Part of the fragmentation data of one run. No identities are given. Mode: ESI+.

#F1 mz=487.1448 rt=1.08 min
idx,ProductMz,INTENSITY
1,485.164,100
2,487.141,42
3,485.099,6
4,317.086,4

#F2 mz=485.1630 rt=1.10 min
idx,ProductMz,INTENSITY
1,485.164,100
2,171.068,5
3,163.039,3
4,483.180,3
5,317.094,2
6,237.028,2
7,213.079,2
8,353.111,2

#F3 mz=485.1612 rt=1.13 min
idx,ProductMz,INTENSITY
1,485.163,100
2,171.065,6
3,353.120,5
4,251.069,4
5,133.053,3
6,317.081,3
7,172.066,3

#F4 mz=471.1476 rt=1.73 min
idx,ProductMz,INTENSITY
1,471.146,100
2,324.106,3
3,227.130,3
4,317.092,2

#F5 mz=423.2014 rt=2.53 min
idx,ProductMz,INTENSITY
1,423.199,100
2,405.191,13
3,421.186,6
4,319.117,5
5,149.018,5
6,131.005,5

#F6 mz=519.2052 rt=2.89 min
idx,ProductMz,INTENSITY
1,519.203,100
2,301.073,4

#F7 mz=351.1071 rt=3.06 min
idx,ProductMz,INTENSITY
1,351.105,100
2,189.051,17
3,349.185,11
4,185.042,9
5,237.028,5
6,179.000,3
7,98.974,3
8,223.030,3

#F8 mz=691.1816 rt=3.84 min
idx,ProductMz,INTENSITY
1,401.102,100
2,239.070,76
3,691.181,70
4,387.086,54
5,402.106,26
6,539.133,25
7,388.090,15
8,240.074,12
9,521.122,12
10,279.067,11
11,540.138,9
12,359.092,9
13,383.093,9
14,399.087,7
15,373.108,7
16,251.069,6
17,522.128,6
18,281.080,4

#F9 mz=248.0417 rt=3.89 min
idx,ProductMz,INTENSITY
1,193.033,100
2,129.021,97
3,184.030,49
4,138.026,46
5,120.014,22
6,118.042,18
7,147.046,16
8,111.011,11
9,175.024,10
10,115.024,10
11,192.012,8
12,129.071,6
13,106.018,6
14,209.020,6
15,159.080,6
16,143.088,5
17,191.984,4
18,103.053,4
19,227.031,4
20,204.078,4
21,202.039,4

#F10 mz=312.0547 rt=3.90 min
idx,ProductMz,INTENSITY
1,193.034,100
2,184.029,41
3,129.021,18
4,138.026,11
5,175.023,6
6,120.016,5
7,248.042,5
8,202.039,4
9,133.065,4

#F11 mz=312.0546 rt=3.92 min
idx,ProductMz,INTENSITY
1,193.034,100
2,184.029,40
3,129.020,18
4,138.026,11
5,175.023,7
6,120.015,5
7,248.041,5
8,202.039,5
9,169.026,4

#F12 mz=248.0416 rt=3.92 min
idx,ProductMz,INTENSITY
1,193.033,100
2,129.021,82
3,138.025,47
4,184.028,46
5,120.016,29
6,118.042,19
7,147.043,13
8,209.020,7
9,211.029,6
10,227.031,6
11,192.014,6
12,115.022,6
13,111.010,5
14,175.023,5
15,102.005,5
16,202.038,4

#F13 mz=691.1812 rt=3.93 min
idx,ProductMz,INTENSITY
1,691.180,100
2,401.102,87
3,387.087,83
4,239.071,53
5,539.133,48
6,402.107,29
7,540.139,24
8,388.090,20
9,521.122,17
10,240.074,14
11,445.131,14
12,522.128,13
13,105.034,12
14,281.082,10
15,399.083,10
16,359.093,9
17,551.137,9
18,673.168,9
19,403.115,8
20,147.043,8
21,674.179,7
22,177.052,6
23,251.070,6
24,360.092,5
25,689.200,5
26,389.093,5
27,293.078,4
28,552.142,4
29,446.134,4
30,247.060,4
31,263.070,4
32,137.061,4

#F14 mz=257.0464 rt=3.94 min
idx,ProductMz,INTENSITY
1,193.033,100
2,129.021,75
3,138.026,47
4,184.029,42
5,120.016,22
6,147.044,14
7,118.042,11
8,111.009,7
9,115.023,7
10,175.021,6
11,178.041,6
12,106.018,6
13,169.037,5
14,202.038,4

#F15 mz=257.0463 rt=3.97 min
idx,ProductMz,INTENSITY
1,193.033,100
2,129.021,71
3,138.026,51
4,184.028,37
5,120.016,26
6,147.044,14
7,111.011,10
8,115.024,8
9,118.042,8
10,175.021,7
11,202.039,5
12,169.037,5
13,211.029,4

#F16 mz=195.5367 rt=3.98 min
idx,ProductMz,INTENSITY
1,129.021,100
2,138.026,54
3,193.035,44
4,118.042,41
5,115.023,28
6,120.016,25
7,184.028,19
8,147.043,15
9,106.017,9
10,135.044,7
11,175.008,6
12,119.046,6
13,107.046,5
14,111.009,5
15,138.065,4
16,124.031,4

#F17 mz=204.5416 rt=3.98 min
idx,ProductMz,INTENSITY
1,129.020,100
2,193.033,71
3,138.026,70
4,147.045,47
5,184.028,30
6,120.015,29
7,118.041,28
8,115.023,17
9,111.010,13
10,103.056,8
11,91.056,7
12,106.021,6
13,175.014,6
14,156.999,5

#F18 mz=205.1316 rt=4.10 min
idx,ProductMz,INTENSITY
1,129.020,100
2,193.034,50
3,138.025,49
4,120.016,28
5,147.044,27
6,184.030,25
7,118.042,16
8,115.023,15
9,103.053,13
10,106.019,10
11,131.048,10
12,111.009,7
13,102.005,6
14,124.028,4
15,91.054,4

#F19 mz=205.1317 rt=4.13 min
idx,ProductMz,INTENSITY
1,129.021,100
2,138.025,72
3,193.034,62
4,147.045,40
5,120.015,31
6,184.027,29
7,118.041,21
8,115.022,9
9,103.055,6
10,175.027,6
11,131.052,6
12,111.009,6
13,106.019,5
14,175.000,5
15,124.028,4
16,91.051,4
17,102.046,4
18,184.097,4

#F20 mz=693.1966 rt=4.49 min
idx,ProductMz,INTENSITY
1,241.086,100
2,523.139,72
3,401.103,70
4,389.101,66
5,541.150,44
6,163.039,41
7,361.110,40
8,403.117,37
9,347.091,30
10,301.073,30
11,387.073,26
12,524.145,25
13,390.106,25
14,157.065,24
15,371.094,24
16,139.039,23
17,369.063,21
18,199.075,21
19,123.043,20
20,253.087,19
21,283.061,19
22,259.060,19
23,402.107,18
24,385.105,18
25,242.088,16
26,411.107,15
27,542.149,14
28,177.056,13
29,147.045,13
30,413.100,12
31,135.044,11
32,362.104,11
33,693.196,11
34,499.138,11
35,373.106,10
36,281.081,9

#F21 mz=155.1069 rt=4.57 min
idx,ProductMz,INTENSITY
1,129.020,100
2,118.041,77
3,138.026,61
4,120.016,28
5,115.022,21
6,90.047,11
7,119.046,10
8,106.018,10
9,103.054,9
10,111.009,6
11,102.046,6
12,77.040,5
13,128.061,5
14,116.027,4
15,115.004,4

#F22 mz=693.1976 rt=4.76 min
idx,ProductMz,INTENSITY
1,275.162,100
2,361.108,51
3,389.103,46
4,401.104,41
5,523.139,41
6,277.177,27
7,163.039,26
8,541.150,21
9,241.085,20
10,301.072,20
11,177.054,18
12,276.164,18
13,347.096,18
14,239.070,16
15,123.045,16
16,273.148,14
17,147.041,13
18,390.105,12
19,277.144,12
20,253.084,12
21,524.136,11
22,411.108,11
23,139.038,10
24,259.064,9
25,283.065,9
26,362.102,9
27,278.119,8
28,293.081,8
29,542.149,8
30,402.097,8
31,325.102,8
32,371.094,8
33,303.090,7
34,413.096,7
35,375.127,7
36,539.131,7

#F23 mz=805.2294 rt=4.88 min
idx,ProductMz,INTENSITY
1,805.230,100
2,501.133,47
3,353.118,21
4,653.184,21
5,147.044,17
6,177.056,15
7,502.137,13
8,654.186,13
9,515.150,11
10,473.138,11
11,635.167,8
12,207.066,5
13,395.131,5
14,787.217,5
15,503.146,4
16,354.124,4
17,636.174,4
18,513.137,3
19,148.048,3
20,655.186,3
21,365.117,3
22,487.155,3
23,516.161,3
24,339.108,3
25,137.058,2
26,178.058,2
27,337.110,2
28,167.070,2
29,181.050,2
30,474.143,2
31,291.082,2

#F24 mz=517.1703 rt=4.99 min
idx,ProductMz,INTENSITY
1,177.056,100
2,337.109,37
3,145.030,30
4,207.065,19
5,137.061,18
6,147.045,18
7,305.078,14
8,175.038,12
9,178.059,9
10,325.105,7
11,338.105,7
12,277.178,6
13,277.088,6
14,201.058,6
15,176.045,5
16,515.277,5
17,213.053,5
18,306.090,4
19,149.059,4
20,265.089,4
21,148.051,4
22,119.048,4

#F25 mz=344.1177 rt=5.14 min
idx,ProductMz,INTENSITY
1,131.050,100
2,191.055,87
3,200.059,83
4,192.044,58
5,128.031,29
6,223.029,27
7,137.036,23
8,172.047,20
9,182.049,16
10,241.037,15
11,205.017,15
12,239.060,15
13,183.038,15
14,201.049,14
15,237.043,12
16,221.048,11
17,209.064,10
18,255.054,10
19,173.035,10
20,145.064,9
21,187.006,8
22,132.053,8
23,185.056,8
24,163.041,7
25,119.048,6
26,147.042,6
27,134.071,6
28,169.043,5
29,219.034,5
30,119.026,5
31,121.065,4
32,178.044,4

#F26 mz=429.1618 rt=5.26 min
idx,ProductMz,INTENSITY
1,429.161,100
2,105.070,9
3,133.065,7
4,297.106,6
5,279.094,5
6,219.119,5
7,91.055,4
8,143.085,4
9,131.046,4

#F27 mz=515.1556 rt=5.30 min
idx,ProductMz,INTENSITY
1,177.055,100
2,145.028,30
3,147.046,13
4,275.160,12
5,178.060,9
6,207.064,9
7,137.058,8
8,261.107,7
9,175.039,7
10,261.146,6
11,167.071,5
12,117.033,5
13,337.105,4
14,293.083,4
15,201.050,4

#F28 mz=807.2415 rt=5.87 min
idx,ProductMz,INTENSITY
1,355.133,100
2,503.150,55
3,301.072,40
4,517.162,38
5,163.039,35
6,475.154,35
7,655.199,30
8,367.133,27
9,356.138,26
10,637.184,26
11,515.149,24
12,489.168,22
13,123.045,20
14,504.154,20
15,139.038,19
16,353.118,19
17,807.241,18
18,283.060,18
19,461.139,16
20,354.127,14
21,518.173,14
22,157.062,13
23,656.198,13
24,485.136,11
25,516.151,11
26,395.128,11
27,499.153,10
28,638.189,10
29,487.156,9
30,115.053,9
31,476.161,8
32,490.174,8
33,379.134,7
34,368.135,7
35,253.089,7
36,500.159,6

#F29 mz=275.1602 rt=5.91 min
idx,ProductMz,INTENSITY
1,135.044,100
2,201.056,58
3,115.054,35
4,143.049,30
5,171.043,14
6,159.044,11
7,275.163,7
8,173.061,7
9,202.055,7
10,172.047,5
11,150.055,5
12,131.048,5
13,135.020,4
14,155.063,4
15,129.069,4
16,105.042,4
17,138.880,4

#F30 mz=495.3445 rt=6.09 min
idx,ProductMz,INTENSITY
1,259.167,100
2,260.170,16
3,257.151,12

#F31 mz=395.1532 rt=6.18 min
idx,ProductMz,INTENSITY
1,216.075,100
2,193.085,34
3,117.069,12
4,131.049,10
5,217.081,9
6,133.064,9
7,176.043,8
8,194.091,7
9,201.053,7
10,165.094,6
11,234.087,6
12,208.109,6
13,124.088,5
14,204.043,5
15,115.055,4
16,209.120,4
17,213.083,4

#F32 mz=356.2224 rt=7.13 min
idx,ProductMz,INTENSITY
1,135.044,100
2,135.116,24
3,255.137,18
4,133.102,16
5,234.186,6
6,131.049,6
7,356.227,5
8,185.061,4

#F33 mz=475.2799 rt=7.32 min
idx,ProductMz,INTENSITY
1,120.080,100
2,447.283,29
3,188.146,24
4,121.083,11
5,234.151,10
6,181.049,10
7,369.192,10
8,308.299,9
9,351.185,7
10,448.290,6
11,475.283,6
12,161.137,5
13,119.082,5

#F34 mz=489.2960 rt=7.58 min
idx,ProductMz,INTENSITY
1,120.081,100
2,461.304,32
3,188.145,28
4,462.301,11
5,234.150,10
6,121.083,8
7,189.148,6
8,200.162,5
9,348.219,5
10,262.147,4

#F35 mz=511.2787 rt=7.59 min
idx,ProductMz,INTENSITY
1,511.276,100
2,397.209,26
3,398.213,12
4,425.208,9
5,188.067,8
6,364.213,8
7,250.144,7
8,509.324,7
9,509.258,5
10,311.141,5

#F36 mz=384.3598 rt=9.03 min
idx,ProductMz,INTENSITY
1,384.362,100
2,132.081,15
3,338.342,8

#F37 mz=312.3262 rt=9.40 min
idx,ProductMz,INTENSITY
1,312.327,100
2,88.075,13

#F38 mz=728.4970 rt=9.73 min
idx,ProductMz,INTENSITY
1,728.494,100
2,115.077,5
3,184.079,5
4,339.287,5

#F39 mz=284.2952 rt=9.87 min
idx,ProductMz,INTENSITY
1,284.293,100
2,201.056,23
3,266.286,20
4,84.081,14
5,171.046,14
6,135.043,12
7,228.896,11
8,115.056,8
9,233.900,8
10,116.968,7
11,133.973,6
12,246.909,5
13,69.071,5
14,173.063,5

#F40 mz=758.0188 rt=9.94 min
idx,ProductMz,INTENSITY
1,758.018,100
2,184.073,79
3,756.508,12
4,755.463,6
5,185.077,5
6,563.371,5

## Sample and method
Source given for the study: food metagenome
MS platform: maXis
Material: food
Extract: ethanol-water
Method: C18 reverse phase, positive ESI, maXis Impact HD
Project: GFOP - Food - Plate1-26;28
Repository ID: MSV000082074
